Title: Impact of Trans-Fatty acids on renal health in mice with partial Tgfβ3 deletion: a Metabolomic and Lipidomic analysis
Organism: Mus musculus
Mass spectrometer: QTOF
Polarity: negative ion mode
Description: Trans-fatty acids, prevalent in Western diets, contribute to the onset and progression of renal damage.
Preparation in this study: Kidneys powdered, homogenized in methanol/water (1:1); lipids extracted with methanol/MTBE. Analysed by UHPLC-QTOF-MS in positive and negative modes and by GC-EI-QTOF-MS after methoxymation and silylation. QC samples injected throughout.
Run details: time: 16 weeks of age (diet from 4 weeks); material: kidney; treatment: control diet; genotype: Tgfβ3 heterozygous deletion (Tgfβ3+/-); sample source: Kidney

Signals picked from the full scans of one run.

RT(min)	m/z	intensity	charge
21.13	291.885	9.2e2	-
21.13	235.998	9.0e2	-
21.15	172.868	8.9e2	-
21.15	424.984	8.7e2	-
21.17	135.903	2.4e3	-
21.20	182.898	8.8e2	-
21.27	202.937	1.0e3	-
21.27	1248.184	9.9e2	1
21.27	105.014	9.2e2	-
21.27	114.949	8.9e2	-
21.28	324.886	9.1e2	-
21.32	404.980	9.3e2	-
21.32	93.035	8.7e2	-
21.33	235.999	1.1e3	-
21.33	666.839	8.9e2	-
21.37	180.915	1.4e3	-
21.38	768.708	1.4e3	-
21.38	365.889	1.2e3	-
21.38	104.957	9.7e2	-
21.38	202.941	9.6e2	-
21.40	1263.183	9.7e2	-
21.40	95.952	9.5e2	-
21.42	188.947	1.2e3	-
21.42	135.911	1.2e3	-
21.42	590.971	9.6e2	-
21.43	229.917	9.2e2	-
21.43	424.984	8.7e2	-
21.43	256.934	8.5e2	-
21.45	117.936	8.8e2	-
21.47	411.880	8.8e2	-
21.48	138.907	9.0e2	-
21.48	295.990	8.6e2	-
21.50	219.967	1.3e3	-
21.50	596.006	9.8e2	-
21.50	330.897	9.3e2	-
21.50	769.712	8.9e2	-
21.52	180.899	1.5e3	-
21.52	204.957	1.2e3	-
21.52	265.971	1.1e3	-
21.52	439.889	1.0e3	-
21.53	135.904	2.2e3	-
21.53	152.901	9.3e2	-
21.55	202.937	1.1e3	-
21.55	291.886	9.3e2	-
21.57	131.969	9.2e2	-
21.57	1074.927	8.7e2	-
21.58	644.850	1.0e3	-
21.58	114.949	8.5e2	-
21.60	122.932	9.8e2	-
21.60	1272.207	9.7e2	-
21.62	460.985	8.8e2	-
21.65	204.941	1.4e3	-
21.65	656.966	9.1e2	-
21.67	191.950	2.2e3	-
21.67	173.871	1.5e3	-
21.68	180.908	1.5e3	-
21.68	322.896	9.2e2	-
21.68	255.008	9.2e2	-
21.68	372.974	9.1e2	-
21.72	129.880	1.3e3	-
21.72	224.997	1.0e3	-
21.73	322.892	9.7e2	-
21.75	116.986	1.4e3	-
21.75	996.947	8.8e2	-
21.77	160.976	2.1e3	-
21.77	202.940	1.2e3	-
21.80	1264.178	1.0e3	1
21.82	289.937	8.7e2	-
21.83	118.980	1.2e3	-
21.83	598.851	1.1e3	-
21.85	1274.206	1.0e3	-
21.85	1262.186	8.6e2	-
21.87	188.947	1.2e3	-
21.87	157.931	1.1e3	-
21.87	105.014	9.2e2	-
21.88	146.960	2.3e3	-
21.88	180.909	1.5e3	-
21.88	924.940	8.9e2	-
21.92	1273.208	1.1e3	-
21.92	678.961	1.1e3	-
21.92	152.901	1.0e3	-
21.92	290.934	8.7e2	-
21.93	118.943	9.5e2	-
21.93	138.907	9.0e2	-
21.97	250.145	1.1e3	-
21.97	172.868	8.8e2	-
21.98	546.978	8.8e2	-
22.00	137.899	9.2e2	-
22.02	308.978	9.5e2	-
22.02	263.869	8.9e2	-
22.03	204.956	1.4e3	-
22.03	397.226	1.0e3	-
22.03	231.931	1.0e3	-
22.03	248.904	9.3e2	-
22.03	122.933	9.0e2	-
22.05	180.899	1.8e3	-
22.05	180.915	1.5e3	-
22.05	828.951	9.1e2	-
22.05	1140.933	8.6e2	-
22.07	295.988	1.1e3	-
22.10	160.989	2.6e3	-
22.10	388.873	1.1e3	-
22.12	151.896	1.3e3	-
22.12	340.204	1.0e3	-
22.12	1275.204	9.5e2	-
22.13	178.977	1.0e3	-
22.13	439.889	9.4e2	-
22.13	165.938	8.9e2	-
22.15	116.986	1.3e3	-
22.15	131.970	9.7e2	-
22.17	488.830	1.1e3	-
22.17	411.880	9.2e2	-
22.18	163.925	1.1e3	-
22.20	160.976	1.9e3	-
22.20	574.969	1.1e3	-
22.22	202.938	1.4e3	-
22.23	218.869	1.6e3	-
22.23	310.994	9.1e2	-
22.27	103.950	9.3e2	-
22.27	310.961	8.9e2	-
22.28	313.078	8.5e2	-
22.30	231.931	1.2e3	-
22.30	260.996	8.6e2	-
22.32	1040.940	1.1e3	-
22.32	324.886	1.1e3	-
22.32	365.889	1.1e3	-
22.33	143.938	1.0e3	-
22.33	379.156	1.0e3	-
22.37	393.894	1.7e3	-
22.37	136.921	1.1e3	-
22.38	796.741	1.3e3	-
22.38	1324.198	8.7e2	1
22.38	291.885	8.7e2	-
22.40	1090.937	9.8e2	-
22.40	134.987	9.3e2	-
22.40	176.908	8.9e2	-
22.42	94.995	2.0e3	-
22.42	180.909	1.4e3	-
22.42	178.951	1.2e3	-
22.42	117.935	9.3e2	-
22.42	233.945	9.1e2	-
22.43	560.977	1.3e3	-
22.43	440.888	1.2e3	-
22.43	99.945	1.2e3	-
22.45	146.961	2.3e3	-
22.45	104.996	1.4e3	-
22.47	846.957	1.3e3	-
22.47	120.991	1.0e3	-
22.48	170.988	2.0e3	-
22.48	510.981	1.3e3	-
22.48	224.998	1.2e3	-
22.48	128.997	9.2e2	-
22.48	459.000	9.0e2	-
22.48	324.993	8.5e2	-
22.50	160.985	2.6e3	-
22.50	174.998	1.5e3	-
22.50	178.993	1.1e3	-
22.50	179.903	9.0e2	-
22.52	374.987	1.2e3	-
22.53	130.944	2.4e3	-
22.53	154.992	1.7e3	-
22.55	270.980	1.3e3	-
22.55	188.948	1.1e3	-
22.55	604.981	1.0e3	-
22.55	778.955	9.8e2	-
22.57	1138.921	9.4e2	-
22.57	136.863	9.4e2	-
22.57	388.874	8.7e2	-
22.58	146.986	1.0e3	-
22.58	892.953	9.5e2	-
22.60	322.892	9.8e2	-
22.60	308.981	9.5e2	-
22.60	104.955	8.5e2	-
22.62	596.976	1.0e3	-
22.63	690.964	1.6e3	-
22.63	640.966	1.3e3	-
22.65	139.006	1.0e3	-
22.65	488.830	9.2e2	-
22.65	606.966	8.9e2	-
22.67	1165.985	9.1e2	-
22.68	746.964	1.5e3	-
22.70	344.979	2.3e3	-
22.70	890.950	1.8e3	-
22.70	424.984	1.2e3	-
22.72	57.962	1.6e3	-
22.72	254.987	1.5e3	-
22.72	578.968	1.4e3	-
22.72	610.974	1.2e3	-
22.72	354.980	1.2e3	-
22.72	806.977	1.1e3	-
22.73	328.983	3.3e3	-
22.73	854.968	1.4e3	-
22.73	540.972	1.0e3	-
22.75	762.947	2.6e3	-
22.75	462.969	2.0e3	-
22.75	526.976	1.1e3	-
22.75	340.984	1.0e3	-
22.75	204.957	9.5e2	-
22.77	662.955	3.1e3	-
22.77	612.958	3.0e3	-
22.77	794.621	3.0e3	1
22.77	562.962	3.0e3	-
22.77	512.966	2.3e3	-
22.77	812.942	2.2e3	-
22.77	912.935	1.7e3	-
22.77	962.933	1.4e3	-
22.77	412.973	1.4e3	-
22.77	186.980	1.3e3	-
22.77	324.992	1.1e3	-
22.77	165.979	9.0e2	-
22.78	181.992	1.9e3	-
22.78	624.964	1.3e3	-
22.78	654.980	1.1e3	-
22.78	162.839	1.0e3	-
22.78	404.979	9.9e2	-
22.78	178.953	9.3e2	-
22.78	454.975	8.7e2	-
22.80	712.951	2.7e3	-
22.80	862.939	2.2e3	-
22.80	500.976	1.9e3	-
22.80	474.978	1.3e3	-
22.80	1062.925	9.1e2	-
22.82	428.977	2.1e3	-
22.82	304.983	1.5e3	-
22.82	1012.928	1.3e3	-
22.82	754.975	1.3e3	-
22.82	263.870	1.1e3	-
22.82	660.971	1.0e3	-
22.83	600.969	3.3e3	-
22.83	550.972	2.6e3	-
22.83	218.985	2.4e3	-
22.83	674.959	1.5e3	-
22.83	574.969	1.3e3	-
22.83	576.973	1.2e3	-
22.83	1024.943	9.9e2	-
22.83	322.978	9.5e2	-
22.83	122.932	9.0e2	-
22.85	804.972	1.4e3	-
22.85	678.961	1.2e3	-
22.85	590.970	1.2e3	-
22.85	626.970	1.2e3	-
22.85	114.949	1.0e3	-
22.85	379.156	9.0e2	-
22.85	179.903	8.8e2	-
22.87	650.966	3.3e3	-
22.87	374.981	1.0e3	-
22.87	1112.920	1.0e3	-
22.87	460.985	1.0e3	-
22.88	545.969	1.9e3	-
22.88	94.981	1.4e3	-
22.88	93.918	1.0e3	-
22.88	290.935	9.0e2	-
22.88	117.936	8.9e2	-
22.90	135.911	1.9e3	-
22.90	528.972	1.4e3	-
22.90	706.960	1.1e3	-
22.90	656.965	9.2e2	-
22.90	828.951	8.6e2	-
22.90	324.888	8.5e2	-
22.92	208.984	2.1e3	-
22.92	258.981	1.8e3	-
22.92	722.952	1.7e3	-
22.92	628.964	1.3e3	-
22.92	297.901	9.0e2	-
22.92	206.942	8.6e2	-
22.93	135.902	2.3e3	-
22.93	822.945	1.8e3	-
22.93	93.035	1.7e3	-
22.95	572.962	1.6e3	-
22.95	95.953	1.1e3	-
22.95	310.962	9.5e2	-
22.95	103.950	8.6e2	-
22.97	472.968	1.9e3	-
22.97	236.977	1.0e3	-
22.98	378.981	2.7e3	-
22.98	622.959	1.8e3	-
22.98	740.960	1.7e3	-
22.98	796.961	1.5e3	-
22.98	99.945	1.5e3	-
22.98	990.943	1.4e3	-
22.98	265.000	1.3e3	-
22.98	178.950	1.1e3	-
22.98	1065.991	9.8e2	-
22.98	260.916	8.6e2	-
23.00	672.955	1.7e3	-
23.00	128.933	1.3e3	-
23.00	704.977	1.1e3	-
23.00	322.891	1.1e3	-
23.00	248.904	9.1e2	-
23.00	170.871	8.9e2	-
23.02	160.989	2.9e3	-
23.02	522.966	1.7e3	-
23.02	144.943	1.5e3	-
23.02	710.967	1.1e3	-
23.02	495.972	1.1e3	-
23.02	447.973	9.6e2	-
23.02	355.028	8.8e2	-
23.02	219.968	8.7e2	-
23.03	135.906	2.0e3	-
23.03	772.948	1.9e3	-
23.03	790.957	1.8e3	-
23.03	532.017	1.3e3	-
23.03	308.979	1.1e3	-
23.03	219.963	1.0e3	-
23.05	595.966	2.8e3	-
23.05	422.971	1.5e3	-
23.05	728.959	1.1e3	-
23.07	420.841	2.4e3	-
23.07	163.926	1.1e3	-
23.07	104.958	9.6e2	-
23.07	188.933	8.6e2	-
23.08	268.983	1.5e3	-
23.08	176.909	1.1e3	-
23.08	450.978	1.1e3	-
23.08	240.062	9.8e2	-
23.10	147.011	9.9e2	-
23.10	114.949	9.4e2	-
23.12	646.971	1.2e3	-
23.12	318.979	1.0e3	-
23.12	256.894	9.5e2	-
23.13	940.947	1.7e3	-
23.13	592.836	1.0e3	-
23.13	756.957	1.0e3	-
23.13	398.889	9.7e2	-
23.15	478.974	1.7e3	-
23.17	172.991	2.9e3	-
23.17	840.954	1.9e3	-
23.17	296.990	1.7e3	-
23.17	180.909	1.5e3	-
23.17	1140.933	9.4e2	-
23.18	524.973	1.7e3	-
23.18	306.860	1.1e3	-
23.18	1024.944	1.0e3	-
23.18	375.844	1.0e3	-
23.18	606.038	9.0e2	-
23.22	294.988	1.8e3	-
23.22	412.980	9.2e2	-
23.23	200.986	1.2e3	-
23.23	137.900	8.9e2	-
23.23	374.955	8.6e2	-
23.25	135.903	2.1e3	-
23.27	118.980	1.0e3	-
23.27	219.967	9.7e2	-
23.30	372.975	1.4e3	-
23.30	1398.216	9.0e2	-
23.32	760.964	9.0e2	-
23.33	222.950	9.8e2	-
23.33	447.974	9.1e2	-
23.33	236.929	8.8e2	-
23.33	1046.943	8.6e2	-
23.35	507.875	9.0e2	-
23.35	117.936	8.7e2	-
23.37	204.956	1.2e3	-
23.37	696.967	1.2e3	-
23.37	322.888	9.0e2	-
23.37	119.946	8.6e2	-
23.38	375.951	1.2e3	-
23.38	94.921	1.0e3	-
23.38	170.871	8.9e2	-
23.40	178.952	1.2e3	-
23.40	488.830	9.0e2	-
23.43	374.988	8.8e2	-
23.45	203.940	1.0e3	-
23.47	229.916	9.8e2	-
23.47	1138.921	9.5e2	-
23.47	219.968	8.9e2	-
23.48	322.978	9.2e2	-
23.48	162.839	8.8e2	-
23.48	104.996	8.6e2	-
23.50	160.989	2.8e3	-
23.50	176.952	2.6e3	-
23.50	180.900	1.7e3	-
23.50	151.896	1.2e3	-
23.50	104.957	1.1e3	-
23.50	856.952	9.5e2	-
23.53	174.997	9.3e2	-
23.55	306.916	1.4e3	-
23.55	213.016	1.0e3	-
23.62	203.944	8.7e2	-
23.63	135.911	1.6e3	-
23.63	180.914	1.4e3	-
23.63	1072.929	9.5e2	-
23.67	324.886	1.2e3	-
23.68	172.867	9.5e2	-
23.68	260.915	9.1e2	-
23.75	152.901	1.0e3	-
23.75	104.996	9.3e2	-
23.77	1051.942	8.9e2	1
23.78	1024.940	8.5e2	-
23.80	411.881	8.9e2	-
23.82	188.943	9.2e2	-
23.83	160.977	2.4e3	-
23.83	430.929	9.1e2	-
23.85	99.945	1.4e3	-
23.85	560.977	8.8e2	-
23.87	180.899	1.9e3	-
23.88	365.887	9.3e2	-
23.90	103.950	9.1e2	-
23.93	325.906	1.6e3	-
23.93	806.974	1.1e3	-
